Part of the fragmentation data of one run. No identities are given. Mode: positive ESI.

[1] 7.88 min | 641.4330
172.0217 | 8; 238.8651 | 9; 262.2581 | 18
281.0057 | 8; 298.2922 | 9; 308.2501 | 7
370.2445 | 12; 502.4940 | 9; 518.5115 | 13
641.4350 | 100

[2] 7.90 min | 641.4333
165.1694 | 48; 262.2891 | 50; 368.7879 | 58
371.2467 | 50; 447.2862 | 53; 500.4828 | 98
505.3288 | 80; 518.5024 | 100; 603.4620 | 48
621.4127 | 66

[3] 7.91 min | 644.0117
138.0046 | 9; 215.1344 | 9; 332.2982 | 11
479.6887 | 10; 500.4885 | 18; 501.5120 | 8
545.4023 | 10; 641.4352 | 100; 641.9425 | 87
642.4299 | 48

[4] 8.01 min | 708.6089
188.0477 | 92; 189.0456 | 18; 226.8828 | 18
297.2101 | 17; 328.8146 | 20; 537.3655 | 16
578.6122 | 16; 681.8746 | 18; 706.5942 | 57
708.6117 | 100

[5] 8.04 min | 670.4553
162.0221 | 31; 233.1707 | 18; 384.2295 | 12
389.2815 | 12; 390.2574 | 12; 503.4026 | 11
546.5504 | 12; 622.0337 | 36; 668.5574 | 14
670.4601 | 100

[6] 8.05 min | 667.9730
141.0697 | 17; 172.0276 | 16; 382.2804 | 14
386.1912 | 12; 391.3008 | 11; 411.3496 | 13
583.4730 | 12; 622.0213 | 100; 623.0469 | 19
665.4656 | 13

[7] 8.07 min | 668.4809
186.1277 | 11; 307.2687 | 9; 385.2395 | 9
505.3351 | 12; 563.3732 | 11; 607.3978 | 9
622.0222 | 100; 622.0920 | 10; 623.0403 | 20
665.4628 | 19

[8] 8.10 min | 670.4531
126.0216 | 14; 151.1346 | 10; 162.0237 | 13
163.0239 | 9; 447.2909 | 11; 505.3227 | 12
528.5259 | 11; 622.0445 | 21; 623.0530 | 13
670.4617 | 100

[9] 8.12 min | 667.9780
117.0912 | 12; 253.0777 | 9; 284.8140 | 12
402.2126 | 9; 411.3570 | 10; 469.3206 | 9
494.5031 | 13; 622.0214 | 100; 623.0367 | 20
666.4433 | 9

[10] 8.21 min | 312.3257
102.0900 | 3; 144.1428 | 16; 175.0886 | 8
185.1018 | 7; 217.1576 | 4; 225.0424 | 8
269.1256 | 12; 277.1714 | 5; 310.3172 | 11
312.3250 | 100

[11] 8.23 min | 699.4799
117.0907 | 15; 126.0232 | 17; 233.1747 | 22
281.1294 | 14; 310.8336 | 14; 331.1794 | 12
348.8414 | 12; 370.3391 | 17; 679.4476 | 14
699.4722 | 100

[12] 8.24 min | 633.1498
147.1132 | 5; 224.0676 | 6; 225.0468 | 5
226.0466 | 8; 287.0106 | 6; 343.0116 | 5
356.0671 | 5; 357.0695 | 8; 358.0825 | 8
633.1526 | 100

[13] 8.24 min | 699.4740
117.0842 | 11; 175.1339 | 12; 193.0910 | 8
243.0852 | 10; 422.2550 | 9; 447.2802 | 7
448.3095 | 8; 552.4958 | 8; 652.0203 | 8
699.4741 | 100

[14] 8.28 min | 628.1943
223.0629 | 48; 225.0452 | 32; 267.0008 | 32
281.0518 | 19; 285.0125 | 35; 299.0648 | 29
300.0645 | 12; 355.0703 | 100; 356.0705 | 20
359.0376 | 17

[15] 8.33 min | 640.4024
135.1394 | 37; 190.8999 | 34; 196.8644 | 30
262.2590 | 30; 319.2137 | 31; 391.3041 | 35
405.1575 | 44; 516.4737 | 100; 519.4863 | 51
617.4018 | 42

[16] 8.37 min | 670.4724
148.0093 | 14; 162.0176 | 100; 171.1008 | 14
285.8112 | 12; 391.2749 | 16; 414.2302 | 18
443.1627 | 14; 622.0414 | 29; 623.0350 | 22
638.0980 | 13

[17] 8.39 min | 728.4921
135.0473 | 11; 199.0691 | 12; 260.0985 | 10
341.1343 | 12; 342.7905 | 9; 447.2999 | 10
481.1529 | 10; 642.9713 | 12; 726.3065 | 10
728.4897 | 100

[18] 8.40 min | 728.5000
184.0780 | 17; 395.1691 | 10; 429.8229 | 9
485.3261 | 9; 487.3274 | 8; 541.1530 | 11
560.3323 | 9; 589.5836 | 8; 657.9191 | 10
728.4987 | 100

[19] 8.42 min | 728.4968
126.0240 | 10; 239.1191 | 9; 284.8109 | 9
299.0914 | 10; 336.1860 | 8; 344.7670 | 9
408.8654 | 10; 465.3342 | 9; 505.3363 | 10
728.4950 | 100

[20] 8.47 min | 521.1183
207.0318 | 35; 223.0649 | 62; 225.0438 | 100
226.0440 | 24; 281.0520 | 44; 299.0614 | 68
300.0631 | 12; 305.1252 | 11; 361.1869 | 42
417.2531 | 14

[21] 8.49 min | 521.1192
223.0614 | 37; 224.0639 | 25; 225.0461 | 100
226.0525 | 24; 281.0475 | 21; 299.0615 | 69
361.1914 | 63; 363.1976 | 16; 417.2555 | 49
474.3247 | 16

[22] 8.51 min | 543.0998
109.1027 | 2; 147.0617 | 2; 209.0369 | 2
225.0585 | 2; 227.0409 | 3; 240.0944 | 2
265.0154 | 2; 299.0626 | 2; 360.0240 | 2
543.0977 | 100

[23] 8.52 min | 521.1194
149.0465 | 17; 207.0343 | 53; 223.0649 | 43
225.0436 | 94; 226.0460 | 18; 281.0526 | 72
282.0533 | 16; 299.0632 | 100; 300.0595 | 23
301.0608 | 21

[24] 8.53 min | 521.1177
207.0316 | 24; 208.0339 | 16; 223.0632 | 67
225.0427 | 94; 226.0482 | 17; 281.0501 | 57
282.0518 | 23; 299.0620 | 100; 300.0596 | 14
301.0583 | 14

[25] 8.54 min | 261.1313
184.0981 | 21; 189.1177 | 7; 261.1323 | 100

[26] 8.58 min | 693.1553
117.0907 | 22; 140.0382 | 19; 273.0410 | 19
281.0543 | 37; 299.0619 | 30; 412.2460 | 29
429.1025 | 25; 436.2150 | 43; 605.3356 | 19
693.1526 | 100

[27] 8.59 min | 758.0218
184.0747 | 43; 253.2425 | 9; 272.0894 | 8
284.8242 | 10; 289.1779 | 8; 404.7299 | 7
481.3995 | 8; 589.5508 | 7; 756.5078 | 7
758.0228 | 100

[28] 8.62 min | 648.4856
122.0270 | 14; 140.0361 | 100; 169.0843 | 12
203.0577 | 14; 217.1071 | 13; 303.2236 | 11
375.2381 | 12; 392.2500 | 44; 423.1154 | 11
522.5226 | 13

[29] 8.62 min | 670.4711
126.0265 | 19; 132.9961 | 14; 162.0192 | 100
299.0699 | 19; 414.2313 | 34; 503.4301 | 14
622.0142 | 15; 622.0522 | 15; 668.5654 | 13
670.4702 | 13

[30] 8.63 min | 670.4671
126.0210 | 13; 162.0186 | 100; 165.1351 | 7
167.0577 | 7; 189.1215 | 6; 281.2793 | 6
414.2325 | 10; 432.2298 | 6; 539.9979 | 7
622.0208 | 14

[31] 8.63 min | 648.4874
111.1169 | 12; 140.0384 | 100; 153.0645 | 16
297.2147 | 15; 320.1990 | 16; 374.2426 | 23
392.2429 | 61; 393.2361 | 21; 602.0181 | 13
645.5031 | 23

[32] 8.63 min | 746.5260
117.0926 | 23; 175.1275 | 17; 184.0726 | 100
187.1321 | 14; 190.9001 | 34; 389.2645 | 15
414.9672 | 14; 505.3498 | 23; 563.3647 | 33
611.1010 | 14

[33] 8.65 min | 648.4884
121.1002 | 14; 140.0386 | 100; 141.0506 | 12
142.0438 | 17; 184.8868 | 16; 203.1287 | 16
375.2602 | 13; 392.2503 | 53; 447.7156 | 17
471.8096 | 12

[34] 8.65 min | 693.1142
109.0981 | 22; 190.9001 | 46; 191.9030 | 23
384.2207 | 19; 406.4187 | 19; 412.2303 | 22
414.9070 | 19; 436.2246 | 24; 437.2056 | 19
693.1089 | 100

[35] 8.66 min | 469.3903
99.0475 | 12; 195.1641 | 9; 242.1890 | 10
243.0781 | 8; 245.1756 | 10; 247.1085 | 5
270.3145 | 8; 302.9855 | 7; 327.1501 | 7
469.3922 | 100

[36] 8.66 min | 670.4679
162.0198 | 100; 163.0254 | 15; 173.0723 | 11
181.1179 | 11; 280.2620 | 14; 299.0650 | 11
414.2257 | 11; 415.2236 | 14; 494.4746 | 12
546.5267 | 11

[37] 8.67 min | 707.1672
188.0483 | 6; 227.0694 | 3; 281.0577 | 4
343.0191 | 4; 355.0744 | 6; 356.0747 | 6
357.0668 | 7; 360.0351 | 3; 361.0295 | 8
707.1725 | 100

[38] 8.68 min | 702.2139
223.0632 | 39; 281.0508 | 26; 285.0147 | 18
299.0600 | 38; 341.0167 | 26; 355.0717 | 100
356.0716 | 33; 357.0697 | 19; 359.0287 | 27
429.0881 | 26

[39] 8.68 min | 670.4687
162.0190 | 100; 225.0434 | 47; 285.0113 | 41
341.0229 | 38; 343.0151 | 41; 355.0704 | 37
359.0305 | 81; 360.0300 | 83; 361.0261 | 43
429.0900 | 45

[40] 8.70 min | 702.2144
223.0643 | 38; 225.0414 | 24; 285.0078 | 26
299.0621 | 42; 341.0224 | 31; 355.0715 | 100
356.0728 | 31; 357.0701 | 20; 359.0309 | 32
371.1001 | 23

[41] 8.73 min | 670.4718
125.1009 | 16; 126.0228 | 20; 162.0197 | 100
162.0810 | 15; 167.0604 | 15; 414.2280 | 25
416.2196 | 14; 622.0122 | 34; 622.0410 | 22
623.0532 | 15

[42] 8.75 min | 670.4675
126.0226 | 29; 162.0215 | 100; 162.0775 | 11
221.0832 | 11; 341.0163 | 16; 414.2264 | 30
453.2202 | 12; 621.9683 | 12; 622.0385 | 18
623.0463 | 15

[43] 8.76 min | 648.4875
140.0387 | 100; 172.0160 | 11; 177.1732 | 10
235.2110 | 12; 324.0377 | 10; 392.2444 | 67
443.2935 | 11; 481.2763 | 12; 489.2080 | 10
646.9142 | 13

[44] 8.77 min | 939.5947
173.0772 | 14; 180.1467 | 14; 185.9072 | 12
267.0704 | 13; 284.8286 | 11; 287.8119 | 10
516.8317 | 10; 603.4089 | 12; 605.0010 | 10
939.6043 | 100

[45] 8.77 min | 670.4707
126.0218 | 20; 147.0621 | 9; 162.0216 | 100
201.1577 | 7; 301.0605 | 7; 334.0001 | 7
384.3348 | 9; 429.0857 | 7; 622.0316 | 10
637.4160 | 7

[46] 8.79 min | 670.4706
148.0019 | 8; 155.1484 | 10; 162.0218 | 100
356.0560 | 8; 382.9597 | 9; 414.1981 | 8
414.2250 | 18; 494.4943 | 8; 622.0457 | 8
623.0385 | 8

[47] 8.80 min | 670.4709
125.0947 | 11; 126.0260 | 14; 162.0196 | 100
163.0226 | 14; 251.0882 | 7; 414.2374 | 24
497.2704 | 7; 550.6191 | 9; 622.0477 | 13
623.0351 | 8

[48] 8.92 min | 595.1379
207.0395 | 14; 225.0437 | 34; 281.0492 | 47
282.0475 | 28; 285.0079 | 30; 299.0614 | 100
300.0667 | 23; 301.0715 | 10; 355.0713 | 52
356.0681 | 27

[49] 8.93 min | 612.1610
223.0638 | 100; 224.0612 | 28; 225.0568 | 52
281.0534 | 51; 299.0609 | 93; 299.9946 | 21
300.0605 | 47; 355.0708 | 76; 356.0694 | 33
357.0612 | 36

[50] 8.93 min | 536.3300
224.0677 | 17; 253.0393 | 61; 283.2867 | 21
307.1133 | 31; 309.1033 | 100; 336.8114 | 25
353.8354 | 17; 363.8060 | 29; 365.1678 | 28
469.2032 | 16

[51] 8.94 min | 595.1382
207.0357 | 19; 223.0667 | 29; 225.0446 | 42
226.0473 | 13; 281.0547 | 40; 299.0636 | 100
300.0605 | 20; 301.0618 | 13; 355.0699 | 46
356.0714 | 15

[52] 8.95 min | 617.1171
208.0350 | 3; 225.0376 | 4; 281.0455 | 4
285.0376 | 3; 299.0694 | 5; 301.0591 | 5
357.0750 | 6; 539.9954 | 3; 558.0001 | 3
617.1202 | 100

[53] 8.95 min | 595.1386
207.0329 | 31; 223.0649 | 85; 225.0446 | 47
281.0537 | 77; 282.0544 | 21; 285.0084 | 22
299.0608 | 100; 300.0632 | 26; 355.0704 | 60
356.0662 | 29

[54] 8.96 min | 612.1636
207.0349 | 19; 223.0610 | 57; 225.0454 | 48
281.0495 | 30; 282.0472 | 16; 285.0124 | 15
299.0605 | 100; 300.0643 | 33; 355.0725 | 52
356.0712 | 23

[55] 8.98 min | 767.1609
184.0722 | 100; 185.0939 | 7; 205.0082 | 6
210.0447 | 6; 224.0568 | 6; 227.1814 | 7
359.0243 | 8; 392.2485 | 7; 486.1756 | 6
767.1643 | 23

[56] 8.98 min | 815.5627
233.1813 | 13; 240.8859 | 12; 284.8066 | 15
379.1754 | 13; 409.9950 | 13; 413.0520 | 15
504.4437 | 16; 757.5140 | 27; 772.0528 | 13
815.5605 | 100

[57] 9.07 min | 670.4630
139.1474 | 12; 162.0199 | 100; 215.1066 | 10
236.0938 | 13; 237.0702 | 14; 265.2492 | 24
359.0202 | 11; 414.2284 | 14; 622.0300 | 17
670.4661 | 16

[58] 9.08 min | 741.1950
149.0446 | 34; 167.0549 | 21; 239.0940 | 36
281.0506 | 71; 299.0613 | 100; 300.0604 | 22
341.0151 | 41; 355.0708 | 23; 359.0274 | 44
415.0342 | 19

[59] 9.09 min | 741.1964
149.0442 | 34; 167.0560 | 32; 225.0436 | 31
239.0959 | 39; 281.0528 | 72; 299.0622 | 100
300.0630 | 31; 341.0201 | 47; 359.0252 | 42
415.0379 | 30

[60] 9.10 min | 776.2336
223.0645 | 26; 281.0511 | 17; 285.0136 | 16
299.0618 | 29; 341.0201 | 23; 355.0699 | 100
356.0683 | 18; 357.0666 | 23; 359.0294 | 23
429.0853 | 19

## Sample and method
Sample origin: Oculina patagonica
Instrument: maXis
Material: coral tissue
Treatment: V. coralliilyticus alone in membrane
Setting: 20 °C
Method: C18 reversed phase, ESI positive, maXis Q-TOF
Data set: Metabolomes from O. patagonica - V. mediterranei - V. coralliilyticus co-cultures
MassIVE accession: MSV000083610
